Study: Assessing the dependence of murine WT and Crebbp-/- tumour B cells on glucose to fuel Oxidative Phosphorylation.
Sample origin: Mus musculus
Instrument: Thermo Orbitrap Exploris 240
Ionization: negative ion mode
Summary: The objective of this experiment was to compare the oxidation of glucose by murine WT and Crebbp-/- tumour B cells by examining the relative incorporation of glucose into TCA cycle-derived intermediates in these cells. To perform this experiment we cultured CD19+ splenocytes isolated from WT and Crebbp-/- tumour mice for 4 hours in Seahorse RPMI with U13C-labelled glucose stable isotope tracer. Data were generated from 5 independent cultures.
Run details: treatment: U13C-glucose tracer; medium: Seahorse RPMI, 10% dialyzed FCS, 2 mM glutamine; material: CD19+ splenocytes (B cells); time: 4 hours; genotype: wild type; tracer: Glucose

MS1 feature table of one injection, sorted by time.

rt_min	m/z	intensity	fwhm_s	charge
1.29	866.555	4.0e5	16	1
1.29	250.145	4.0e5	8	-
1.29	774.544	4.0e5	20	1
1.29	473.283	3.4e5	13	1
1.29	788.523	3.4e5	17	1
1.29	279.164	2.8e5	12	-
1.29	536.505	2.3e5	15	-
1.29	321.211	1.6e5	8	-
1.29	165.058	1.5e5	36	-
1.29	820.522	1.5e5	7	-
1.29	852.576	1.5e5	17	-
1.29	397.226	1.4e5	10	-
1.29	291.200	1.2e5	7	-
1.29	425.258	1.2e5	10	-
1.29	82.946	1.1e5	12	-
1.29	786.508	9.9e4	7	-
1.29	330.171	9.0e4	27	-
1.29	666.060	8.7e4	9	-
1.29	726.545	8.0e4	6	-
1.29	341.270	7.8e4	6	-
1.30	362.237	5.1e5	9	1
1.30	284.263	5.0e5	5	-
1.30	773.534	4.8e5	17	-
1.30	312.299	4.8e5	16	-
1.30	321.174	4.7e5	9	-
1.30	854.592	4.7e5	15	1
1.30	337.205	3.2e5	10	-
1.30	253.217	3.2e5	24	-
1.30	353.200	2.8e5	10	-
1.30	828.576	2.4e5	16	1
1.30	769.551	2.0e5	17	1
1.30	653.301	1.6e5	13	-
1.30	313.239	1.5e5	10	-
1.30	381.232	1.4e5	13	-
1.30	671.143	1.3e5	6	-
1.30	77.477	1.3e5	10	-
1.30	363.221	1.0e5	5	-
1.30	873.601	1.0e5	22	-
1.30	355.266	9.8e4	13	-
1.30	342.229	9.4e4	5	-
